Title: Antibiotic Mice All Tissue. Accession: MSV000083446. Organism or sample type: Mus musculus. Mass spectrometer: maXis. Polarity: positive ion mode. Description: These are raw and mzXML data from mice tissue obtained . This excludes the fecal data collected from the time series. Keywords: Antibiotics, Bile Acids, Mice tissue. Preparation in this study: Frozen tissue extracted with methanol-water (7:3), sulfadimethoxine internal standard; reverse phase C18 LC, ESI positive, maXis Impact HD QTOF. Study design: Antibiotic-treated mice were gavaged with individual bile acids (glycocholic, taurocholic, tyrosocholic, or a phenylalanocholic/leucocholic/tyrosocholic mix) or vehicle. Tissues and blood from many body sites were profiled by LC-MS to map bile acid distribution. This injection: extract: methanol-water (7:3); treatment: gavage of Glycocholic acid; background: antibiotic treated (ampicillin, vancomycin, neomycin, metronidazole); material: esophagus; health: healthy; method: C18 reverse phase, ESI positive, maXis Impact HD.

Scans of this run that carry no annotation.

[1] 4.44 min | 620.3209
• 99.0265(36)
• 101.9960(43)
• 125.9892(40)
• 164.9603(38)
• 186.9565(36)
• 187.1422(36)
• 191.9679(35)
• 269.9380(48)
• 287.9502(126)
• 289.9348(93)
• 291.9492(62)
• 292.9219(56)
• 311.9482(38)
• 329.9577(85)
• 331.9529(216)
• 333.9474(36)
• 336.9511(60)
• 351.9652(73)
• 353.9158(47)
• 353.9512(86)
• 371.9746(43)
• 391.9698(45)
• 393.9719(255)
• 396.9775(39)
• 413.9720(111)
• 415.9672(183)
• 416.9868(37)
• 455.9839(187)
• 457.9787(89)
• 475.9937(190)
• 477.9860(483)
• 478.9977(55)
• 496.0034(44)
• 540.0062(999)
• 541.0151(138)
• 558.0151(420)

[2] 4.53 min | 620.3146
• 127.9887(32)
• 145.0593(30)
• 177.0283(37)
• 246.9259(45)
• 248.9191(32)
• 248.9715(37)
• 269.9339(52)
• 270.9789(32)
• 287.9504(39)
• 289.9505(38)
• 290.9283(67)
• 291.9356(104)
• 330.0324(33)
• 331.9520(72)
• 351.9614(53)
• 352.9349(35)
• 353.9499(65)
• 354.9424(57)
• 373.9611(45)
• 391.9736(35)
• 393.9723(193)
• 411.9850(71)
• 413.9741(195)
• 415.9709(87)
• 416.9601(57)
• 455.9916(168)
• 457.9821(52)
• 476.0008(145)
• 477.9908(439)
• 478.9803(42)
• 539.9127(51)
• 540.0070(999)
• 541.0134(62)
• 558.0192(341)
• 559.0084(44)
• 602.0298(39)

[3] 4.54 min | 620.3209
• 120.9941(36)
• 127.9898(35)
• 179.0556(43)
• 182.9686(37)
• 243.9451(35)
• 246.9791(45)
• 248.9833(39)
• 266.9362(36)
• 266.9917(44)
• 267.9351(46)
• 269.9345(45)
• 274.9294(47)
• 288.9941(45)
• 291.9393(107)
• 292.9216(40)
• 311.9484(75)
• 316.9396(42)
• 331.9581(150)
• 351.9575(181)
• 352.9479(39)
• 353.9588(72)
• 371.9590(42)
• 393.9731(252)
• 407.0999(44)
• 413.9729(147)
• 415.9704(247)
• 416.9885(56)
• 455.9888(277)
• 457.9422(35)
• 475.9959(201)
• 477.9915(335)
• 494.0038(56)
• 497.9929(46)
• 540.0043(999)
• 541.0120(127)
• 558.0180(267)

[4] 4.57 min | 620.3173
• 145.0606(50)
• 248.9775(39)
• 267.9310(44)
• 274.9289(42)
• 289.9483(74)
• 291.9277(39)
• 292.9332(54)
• 295.2257(39)
• 309.9512(56)
• 329.9560(61)
• 331.9514(71)
• 332.9347(32)
• 351.9561(40)
• 352.9413(32)
• 353.9597(71)
• 354.9333(32)
• 393.9724(112)
• 395.9555(36)
• 413.9804(93)
• 415.9732(175)
• 455.9853(107)
• 457.0039(34)
• 457.9860(46)
• 475.9911(192)
• 477.9889(371)
• 478.9880(62)
• 495.9936(32)
• 539.9207(35)
• 540.0079(999)
• 541.0037(68)
• 558.0184(194)
• 559.0151(72)
• 560.0246(33)
• 560.2584(72)
• 561.2729(47)
• 602.0174(45)

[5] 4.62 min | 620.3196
• 125.9914(32)
• 204.9748(58)
• 212.1104(49)
• 212.9149(33)
• 245.9428(47)
• 266.9285(35)
• 274.9329(60)
• 289.9424(164)
• 311.9466(32)
• 331.9543(86)
• 333.1430(77)
• 333.9475(46)
• 351.9605(57)
• 352.9348(31)
• 353.9587(39)
• 393.9689(269)
• 395.9538(50)
• 413.9275(34)
• 413.9764(146)
• 414.9752(32)
• 415.9778(99)
• 435.9969(34)
• 455.2579(42)
• 455.9896(209)
• 456.2674(32)
• 457.9875(85)
• 475.9970(255)
• 477.9892(386)
• 478.9818(65)
• 539.9438(70)
• 540.0074(999)
• 541.0016(80)
• 558.0203(213)
• 559.0092(48)
• 560.2515(53)
• 560.2856(44)

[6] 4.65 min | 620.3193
• 125.9909(56)
• 186.9600(54)
• 204.9757(59)
• 268.9882(51)
• 285.9579(78)
• 289.9409(95)
• 291.9382(58)
• 311.9497(67)
• 329.9537(75)
• 331.9533(128)
• 333.9500(58)
• 351.9568(125)
• 352.9411(119)
• 353.9610(53)
• 393.8981(55)
• 393.9731(291)
• 395.9716(91)
• 413.9773(115)
• 414.9852(55)
• 415.9722(167)
• 455.2645(66)
• 455.9369(56)
• 455.9901(226)
• 456.9890(82)
• 457.9902(128)
• 475.9918(296)
• 477.9875(439)
• 478.9783(105)
• 496.0127(89)
• 539.8791(54)
• 540.0079(999)
• 540.9767(65)
• 541.0082(92)
• 558.0205(324)
• 559.0094(53)
• 602.0344(65)

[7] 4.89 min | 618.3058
• 110.0691(70)
• 112.0851(102)
• 119.9988(70)
• 155.1028(88)
• 157.0614(75)
• 162.1435(79)
• 193.1217(171)
• 202.9889(77)
• 204.9774(185)
• 211.9492(95)
• 270.9802(75)
• 272.1159(74)
• 274.9294(85)
• 287.1148(70)
• 289.9510(93)
• 293.2080(79)
• 329.9600(124)
• 331.9551(189)
• 349.9548(99)
• 351.9575(137)
• 353.9399(84)
• 373.1544(88)
• 393.9662(282)
• 395.9658(91)
• 411.9854(91)
• 413.9730(173)
• 415.9737(119)
• 418.8479(71)
• 445.0774(81)
• 455.9951(309)
• 457.9703(82)
• 475.9399(77)
• 475.9982(178)
• 477.9883(626)
• 540.0126(999)
• 558.0185(306)

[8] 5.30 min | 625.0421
• 174.8740(11)
• 243.9427(14)
• 248.9758(26)
• 269.9346(18)
• 287.9474(24)
• 289.9458(16)
• 290.9299(13)
• 291.9339(16)
• 292.9283(12)
• 309.9456(15)
• 331.9530(34)
• 352.9398(21)
• 353.9523(23)
• 373.9753(13)
• 393.9635(53)
• 413.9769(25)
• 415.9664(28)
• 455.9925(34)
• 475.9938(38)
• 477.9960(76)
• 478.9880(19)
• 495.9935(13)
• 498.0110(11)
• 539.9423(11)
• 540.0098(123)
• 541.0177(23)
• 558.0193(36)
• 559.0147(13)
• 622.0288(999)
• 623.0320(262)

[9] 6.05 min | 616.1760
• 80.9514(67)
• 166.0859(76)
• 242.1426(57)
• 265.0122(51)
• 283.0155(117)
• 457.2359(66)
• 498.1323(77)
• 543.1244(56)
• 557.1606(373)
• 558.1712(134)
• 567.1191(51)
• 614.1854(77)
• 616.1783(999)

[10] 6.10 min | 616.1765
• 498.1425(18)
• 499.1563(6)
• 543.1547(13)
• 555.1705(37)
• 556.1672(15)
• 557.0361(7)
• 557.1638(426)
• 558.1680(152)
• 559.1673(32)
• 598.1651(6)
• 601.1550(6)
• 614.1787(61)
• 616.1754(999)

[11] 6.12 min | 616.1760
• 498.1494(22)
• 543.1483(12)
• 544.1561(9)
• 555.1684(34)
• 556.1732(13)
• 557.1637(465)
• 558.1670(169)
• 559.1705(38)
• 601.1495(6)
• 614.1783(69)
• 616.1757(999)

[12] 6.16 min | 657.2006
• 98.0592(14)
• 235.1244(14)
• 278.8817(14)
• 305.1924(14)
• 540.3082(13)
• 557.0773(15)
• 557.1624(102)
• 558.1705(26)
• 559.1749(19)
• 598.1707(14)
• 614.1830(46)
• 615.1860(28)
• 615.9561(14)
• 616.0558(24)
• 616.1756(999)
• 617.1024(18)
• 617.1787(361)
• 618.1823(105)
• 619.1851(19)
• 634.2005(14)

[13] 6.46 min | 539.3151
• 86.0940(32)
• 104.1067(634)
• 105.1048(15)
• 146.9812(117)
• 184.0713(38)
• 337.2704(56)
• 338.2813(15)
• 359.2539(21)
• 483.2481(999)
• 484.2512(31)
• 502.2577(11)
• 502.3320(29)

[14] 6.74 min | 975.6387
• 104.1066(119)
• 184.0801(75)
• 224.0220(63)
• 480.1724(47)
• 496.2838(93)
• 496.3397(999)
• 497.3525(331)
• 498.3384(58)
• 518.2585(54)
• 518.3279(58)
• 519.3251(82)

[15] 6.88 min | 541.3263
• 104.1059(504)
• 133.9742(55)
• 146.9813(236)
• 184.0731(116)
• 439.0818(54)
• 483.2367(57)
• 485.2593(999)
• 486.2693(208)
• 496.3443(58)
• 539.2837(64)

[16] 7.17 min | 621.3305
• 139.1159(51)
• 183.0374(96)
• 184.0749(195)
• 184.8885(49)
• 185.9502(62)
• 213.9229(46)
• 243.1108(84)
• 247.9337(54)
• 248.9772(52)
• 261.1274(264)
• 269.9329(54)
• 287.9374(84)
• 289.9402(62)
• 322.2691(52)
• 331.9578(68)
• 332.9536(46)
• 345.2347(56)
• 351.9522(71)
• 359.1091(53)
• 371.9566(57)
• 393.9691(171)
• 413.9778(124)
• 415.9766(140)
• 455.9882(108)
• 457.9845(99)
• 475.9974(215)
• 477.9834(376)
• 478.9935(65)
• 520.0046(49)
• 523.3530(116)
• 525.3492(53)
• 540.0029(999)
• 541.0088(124)
• 557.9453(49)
• 558.0145(319)
• 559.0197(50)

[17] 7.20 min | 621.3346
• 103.9894(58)
• 182.9677(54)
• 184.0731(252)
• 186.9729(73)
• 248.9839(74)
• 261.1265(272)
• 262.1292(86)
• 269.9372(65)
• 274.9345(67)
• 287.9495(61)
• 289.9403(91)
• 290.9173(58)
• 292.9252(59)
• 333.9412(68)
• 351.9484(76)
• 352.9287(88)
• 373.9677(101)
• 374.9342(58)
• 391.9709(61)
• 393.9646(277)
• 395.9558(57)
• 413.9804(161)
• 414.9614(61)
• 415.9700(164)
• 455.9801(90)
• 457.9807(127)
• 475.9889(328)
• 477.0113(102)
• 477.9944(512)
• 523.3148(55)
• 523.3541(170)
• 524.3633(62)
• 540.0001(999)
• 541.0140(226)
• 558.0125(385)
• 559.0216(62)

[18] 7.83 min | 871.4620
• 162.9062(112)
• 169.1032(36)
• 184.0757(69)
• 187.1084(34)
• 260.0634(32)
• 265.1126(32)
• 376.6817(31)
• 377.2653(999)
• 378.2727(220)
• 405.9111(32)

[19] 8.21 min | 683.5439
• 124.9998(91)
• 184.0729(326)
• 184.8914(40)
• 321.2253(36)
• 327.2368(36)
• 350.2442(52)
• 353.2144(53)
• 353.2650(999)
• 354.2664(189)
• 355.0576(47)
• 379.2815(144)
• 380.2818(50)
• 381.2913(62)

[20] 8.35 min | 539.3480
• 95.0854(50)
• 133.0945(67)
• 258.0066(59)
• 282.2874(55)
• 409.2870(95)
• 410.2833(68)
• 521.3338(103)
• 539.3479(999)

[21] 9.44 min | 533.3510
• 249.0609(61)
• 249.0909(56)
• 305.1299(533)
• 361.1918(999)
• 362.1975(275)
• 370.0889(50)
• 417.2641(231)
• 418.2469(57)
• 419.2670(65)
• 473.3123(121)
• 495.3072(106)

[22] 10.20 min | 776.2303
• 149.0439(81)
• 167.0562(62)
• 223.0609(283)
• 224.0621(72)
• 225.0444(176)
• 226.0433(67)
• 281.0506(129)
• 285.0072(175)
• 286.0039(40)
• 297.0792(143)
• 298.0913(54)
• 299.0580(219)
• 300.0625(168)
• 301.0537(56)
• 337.2722(40)
• 341.0139(62)
• 343.0204(34)
• 355.0684(999)
• 356.0726(234)
• 357.0642(106)
• 358.9859(49)
• 359.0277(384)
• 360.0298(74)
• 361.0187(83)
• 371.1021(374)
• 372.1044(113)
• 373.0905(95)
• 374.0933(48)
• 375.0790(46)
• 415.0334(72)
• 429.0864(150)
• 430.0920(88)
• 431.0909(65)
• 432.0846(37)
• 445.1184(39)
• 446.1192(58)

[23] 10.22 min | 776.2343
• 117.0669(44)
• 149.0465(62)
• 167.0557(56)
• 193.0017(46)
• 195.1775(45)
• 223.0643(316)
• 224.0656(108)
• 225.0389(184)
• 267.0006(81)
• 281.0239(56)
• 281.0514(115)
• 285.0068(117)
• 297.0793(114)
• 299.0639(436)
• 300.0609(124)
• 337.2708(74)
• 341.0140(67)
• 355.0678(999)
• 356.0648(214)
• 357.0577(160)
• 358.0679(118)
• 359.0321(290)
• 360.0314(64)
• 361.0179(48)
• 371.0976(295)
• 372.0941(76)
• 372.1292(48)
• 373.1000(80)
• 429.0916(205)
• 430.0881(163)
• 431.0890(88)
• 437.3585(60)
• 445.1149(126)
• 492.3133(51)
• 503.1120(50)
• 533.3892(56)

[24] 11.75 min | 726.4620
• 685.4361(999)
• 686.2900(12)
• 686.4396(372)
• 687.4431(116)

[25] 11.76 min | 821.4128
• 110.0759(67)
• 216.9190(58)
• 226.9544(60)
• 260.9502(49)
• 349.2129(63)
• 410.8552(65)
• 425.0414(50)
• 546.8432(48)
• 685.3694(129)
• 685.4336(999)
• 686.4367(419)
• 687.3885(54)
• 687.4404(71)
• 761.1097(49)

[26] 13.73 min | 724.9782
• 94.0327(51)
• 237.9140(60)
• 248.8741(54)
• 285.8795(66)
• 324.7935(66)
• 328.2081(63)
• 485.8132(49)
• 510.0901(52)
• 536.7782(53)
• 560.9947(50)
• 585.0760(54)
• 619.9212(61)
• 662.9305(52)
• 663.9411(92)
• 681.9544(150)
• 683.9451(333)
• 684.9424(82)
• 685.9509(68)
• 701.7999(53)
• 701.9619(999)
• 702.9541(137)
• 703.9618(333)
• 704.9602(50)
• 711.9606(206)
• 713.9502(58)
• 724.9730(177)

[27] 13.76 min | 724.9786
• 131.9807(63)
• 238.9178(60)
• 337.3460(64)
• 420.8224(59)
• 447.3435(53)
• 523.7205(56)
• 540.7730(56)
• 583.0160(55)
• 637.9493(95)
• 663.9619(57)
• 681.9495(73)
• 683.9502(306)
• 685.9095(87)
• 685.9500(151)
• 698.6050(60)
• 701.9632(999)
• 702.9767(143)
• 703.9501(549)
• 704.9494(77)
• 711.9623(328)
• 713.9162(77)
• 713.9586(85)
